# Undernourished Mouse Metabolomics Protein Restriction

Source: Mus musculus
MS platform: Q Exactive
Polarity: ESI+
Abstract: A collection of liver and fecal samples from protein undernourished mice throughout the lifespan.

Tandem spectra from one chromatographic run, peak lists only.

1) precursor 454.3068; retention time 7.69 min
55.0562 (33), 57.0354 (44), 57.0718 (242), 62.0621 (307), 67.0563 (41), 71.0877 (152), 81.0724 (51), 83.0881 (42), 85.1037 (94), 95.0883 (75), 98.9871 (60), 109.1045 (38), 155.0145 (54), 282.2874 (113), 313.2828 (999), 393.2514 (76), 436.2955 (59), 454.3069 (33)

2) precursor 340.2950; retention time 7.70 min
57.0718 (139), 67.0564 (70), 69.0720 (125), 81.0360 (115), 81.0724 (141), 81.0859 (57), 82.8925 (55), 93.0727 (126), 95.0518 (84), 151.1161 (98), 267.2033 (96), 268.0697 (66), 277.2243 (999), 295.2355 (194)

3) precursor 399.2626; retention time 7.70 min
55.0562 (327), 57.0718 (936), 59.0510 (41), 82.9089 (36), 83.0880 (179), 98.9872 (199), 101.0992 (534), 125.0038 (42), 128.8284 (38), 137.0640 (63), 143.0146 (124), 199.0789 (999), 250.7463 (34), 273.9047 (39), 299.1710 (505), 322.7677 (43), 387.9534 (45), 399.2619 (138)

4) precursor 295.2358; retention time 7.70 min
53.0405 (148), 55.0561 (169), 67.0564 (317), 69.0720 (332), 79.0566 (308), 81.0359 (503), 81.0723 (341), 83.0517 (115), 83.0879 (100), 91.0570 (144), 93.0727 (265), 95.0520 (296), 95.0883 (144), 105.0731 (142), 107.0888 (204), 109.0681 (62), 109.1045 (76), 121.1049 (63), 125.1002 (87), 133.1054 (113), 135.1208 (70), 147.1213 (104), 149.1371 (68), 151.1163 (200), 161.1377 (146), 241.2020 (84), 259.2131 (72), 277.2244 (999)

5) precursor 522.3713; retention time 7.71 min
60.0827 (48), 86.0990 (271), 104.1100 (30), 125.0036 (176), 165.0960 (65), 184.0788 (999), 441.3490 (57), 522.3698 (36)

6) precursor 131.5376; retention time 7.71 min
69.0720 (93), 79.0012 (60), 86.0990 (999), 88.0069 (810), 97.0125 (350), 115.9677 (125), 116.9753 (38)

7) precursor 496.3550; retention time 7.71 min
57.0718 (34), 60.0827 (157), 71.0751 (44), 86.0990 (478), 104.1101 (999), 125.0036 (227), 184.0788 (939), 478.3439 (86), 496.3543 (406)

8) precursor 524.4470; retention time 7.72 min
58.9480 (53), 67.0563 (85), 69.0719 (257), 79.0564 (54), 81.0723 (216), 83.0879 (81), 86.0987 (71), 93.0727 (98), 95.0883 (187), 109.1044 (130), 123.1200 (92), 137.1363 (119), 149.1005 (300), 163.0799 (145), 165.0961 (999), 184.0792 (159), 191.0742 (67), 205.1279 (127), 261.7440 (72), 278.1590 (67), 425.3549 (509), 442.3653 (69), 443.3680 (414)

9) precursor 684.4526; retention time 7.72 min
85.0309 (79), 95.0884 (49), 113.0266 (45), 123.0843 (75), 141.0222 (44), 151.0799 (999), 216.0849 (48), 217.0923 (235), 247.1036 (123), 291.0952 (197), 413.3536 (58), 431.3653 (173)

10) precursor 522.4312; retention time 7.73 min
60.0827 (65), 86.0990 (305), 125.0037 (170), 165.0963 (90), 184.0788 (999), 441.3493 (117)

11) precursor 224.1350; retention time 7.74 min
56.9441 (188), 58.0671 (145), 60.0827 (69), 72.9392 (154), 74.9549 (28), 79.0566 (227), 90.9504 (43), 91.0570 (198), 93.0727 (713), 95.0520 (48), 97.9716 (223), 103.0573 (32), 105.0479 (37), 113.9671 (918), 118.9463 (34), 119.0525 (57), 121.0685 (245), 131.9780 (170), 132.9627 (31), 141.9629 (478), 155.9799 (104), 156.9869 (38), 159.9739 (630), 165.0596 (354), 177.9618 (62), 182.9906 (49), 200.9783 (108), 224.1348 (999)

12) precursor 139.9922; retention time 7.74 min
57.9367 (238), 58.0671 (570), 69.0899 (47), 70.0673 (163), 72.0831 (92), 74.9952 (49), 83.0628 (262), 116.9755 (999)

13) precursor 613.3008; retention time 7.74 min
81.0723 (174), 93.0726 (115), 95.0884 (174), 105.0730 (170), 107.0888 (140), 109.1049 (94), 119.0889 (86), 126.0257 (911), 131.0894 (107), 133.1050 (104), 145.1058 (131), 157.1062 (112), 159.1213 (97), 183.1226 (111), 185.1379 (107), 199.1538 (212), 208.0703 (173), 209.1385 (241), 213.1701 (121), 225.1706 (86), 227.1490 (118), 227.1859 (91), 319.2509 (203), 337.2630 (292), 462.2806 (999), 480.2928 (582), 498.3033 (361), 516.3152 (179)

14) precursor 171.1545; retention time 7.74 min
55.0562 (205), 72.0465 (999), 83.0880 (284), 89.0736 (880), 111.0847 (30), 171.1543 (897)

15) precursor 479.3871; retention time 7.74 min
55.0561 (70), 57.0719 (39), 67.0562 (70), 69.0719 (148), 79.0561 (32), 81.0722 (202), 83.0881 (45), 93.0727 (37), 95.0883 (199), 97.1042 (36), 109.1045 (102), 119.0891 (47), 123.1209 (60), 137.1002 (47), 149.1005 (58), 165.0959 (999), 203.1127 (71), 205.1285 (95), 217.1302 (31), 269.2303 (33), 425.3531 (80), 443.3652 (96)

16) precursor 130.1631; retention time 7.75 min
57.0718 (98), 74.0258 (45), 74.0986 (120), 78.0010 (88), 84.0832 (25), 86.0989 (32), 87.0066 (453), 88.1147 (442), 96.0122 (34), 113.9671 (91), 130.1629 (999)

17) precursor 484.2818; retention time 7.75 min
57.0353 (83), 57.0718 (373), 60.0464 (84), 67.0563 (69), 69.0719 (118), 71.0877 (215), 79.9389 (50), 81.0722 (173), 83.0881 (74), 85.1040 (119), 88.0419 (652), 95.0883 (199), 98.9871 (271), 106.0531 (246), 109.1046 (84), 155.0153 (320), 299.2668 (999), 312.2607 (69), 379.2351 (273)

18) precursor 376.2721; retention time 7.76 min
95.0883 (69), 107.0523 (38), 122.0762 (67), 123.0842 (85), 135.0845 (35), 150.0721 (183), 151.0798 (999), 152.0878 (53), 164.0877 (32), 173.1011 (45), 187.1173 (91), 189.0965 (57), 191.1123 (153), 330.2652 (57), 358.2608 (126), 376.2713 (750)

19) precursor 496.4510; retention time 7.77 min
55.0561 (62), 57.0718 (130), 60.0828 (168), 71.0877 (103), 81.0725 (135), 85.1036 (89), 86.0990 (439), 95.0883 (180), 98.9874 (59), 104.1102 (999), 109.1049 (85), 125.0038 (290), 135.0845 (358), 149.1010 (167), 168.8574 (60), 184.0790 (949), 199.0559 (56), 225.2287 (94), 299.2679 (456), 317.2791 (100), 415.3700 (318)

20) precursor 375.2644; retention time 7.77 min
55.0561 (84), 67.0563 (51), 69.0721 (98), 81.0724 (137), 83.0881 (45), 93.0729 (47), 95.0884 (200), 96.0549 (45), 109.1048 (98), 121.1049 (72), 123.0842 (114), 135.0847 (129), 149.1007 (130), 151.0801 (999), 165.0949 (51), 177.0963 (443), 185.1021 (147), 189.0965 (142), 191.1122 (470), 199.1179 (73), 203.1131 (76), 205.1285 (119), 206.9766 (50), 267.7857 (48), 311.2456 (76), 329.2560 (75), 334.3398 (48), 357.2542 (187)

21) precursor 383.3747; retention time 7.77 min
55.0561 (59), 57.0718 (54), 69.0719 (51), 81.0722 (48), 83.0880 (67), 95.0883 (55), 97.1041 (39), 163.1528 (37), 198.1911 (999), 215.2180 (88), 366.3471 (140), 383.3740 (290)

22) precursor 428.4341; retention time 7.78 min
55.0561 (52), 57.0719 (48), 69.0721 (53), 81.0723 (32), 83.0879 (55), 95.0883 (44), 97.1041 (35), 149.1008 (32), 198.1912 (999), 215.2184 (96), 366.3470 (140), 383.3741 (624)

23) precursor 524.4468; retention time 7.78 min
55.0561 (90), 57.0718 (39), 62.0155 (34), 67.0562 (60), 69.0719 (116), 76.0784 (43), 81.0723 (183), 95.0882 (125), 135.1213 (53), 137.0999 (42), 149.1004 (135), 163.0809 (45), 165.0959 (999), 182.7820 (40), 205.1284 (98), 408.0701 (56), 422.1640 (45), 425.3535 (149), 443.3620 (256), 451.3558 (50)

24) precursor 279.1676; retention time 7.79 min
57.0718 (87), 121.0322 (42), 149.0278 (999), 201.0520 (86), 219.0634 (112)

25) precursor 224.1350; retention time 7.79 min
56.9442 (195), 58.0670 (154), 60.0828 (87), 72.9392 (165), 79.0565 (268), 90.9504 (50), 91.0568 (181), 93.0726 (713), 95.0517 (38), 97.9716 (243), 113.9671 (999), 114.9512 (42), 118.9463 (35), 119.0527 (85), 121.0684 (194), 131.9782 (192), 141.9628 (455), 155.9793 (112), 156.9872 (31), 159.9740 (561), 165.0596 (391), 177.9617 (52), 200.9785 (118), 224.1347 (895)

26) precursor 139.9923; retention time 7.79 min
55.0310 (47), 57.9368 (244), 58.0671 (599), 69.0718 (94), 70.0671 (136), 72.0829 (76), 83.0629 (183), 103.1350 (50), 107.8475 (47), 110.9806 (50), 116.9755 (999), 123.0958 (68)

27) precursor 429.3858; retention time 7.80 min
55.0562 (34), 67.0562 (36), 69.0720 (52), 81.0723 (94), 83.0881 (50), 93.0726 (35), 95.0883 (62), 121.1048 (45), 149.1006 (999), 151.0798 (104), 177.0964 (39), 189.1329 (33), 191.1123 (41), 198.1911 (286), 199.1946 (96), 383.3744 (96), 384.3782 (84)

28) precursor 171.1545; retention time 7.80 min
55.0561 (212), 72.0466 (999), 83.0880 (283), 89.0736 (825), 100.1145 (31), 121.9278 (31), 171.1542 (906)

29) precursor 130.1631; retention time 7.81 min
57.0718 (100), 74.0258 (39), 74.0986 (106), 78.0011 (151), 86.0087 (27), 87.0066 (596), 88.1147 (425), 113.9671 (104), 130.1630 (999)

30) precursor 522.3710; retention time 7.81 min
55.0562 (41), 60.0827 (133), 69.0720 (31), 71.0751 (34), 86.0989 (469), 98.9868 (34), 104.1101 (999), 125.0036 (207), 149.1006 (38), 184.0788 (925), 504.3593 (91), 522.3704 (347)
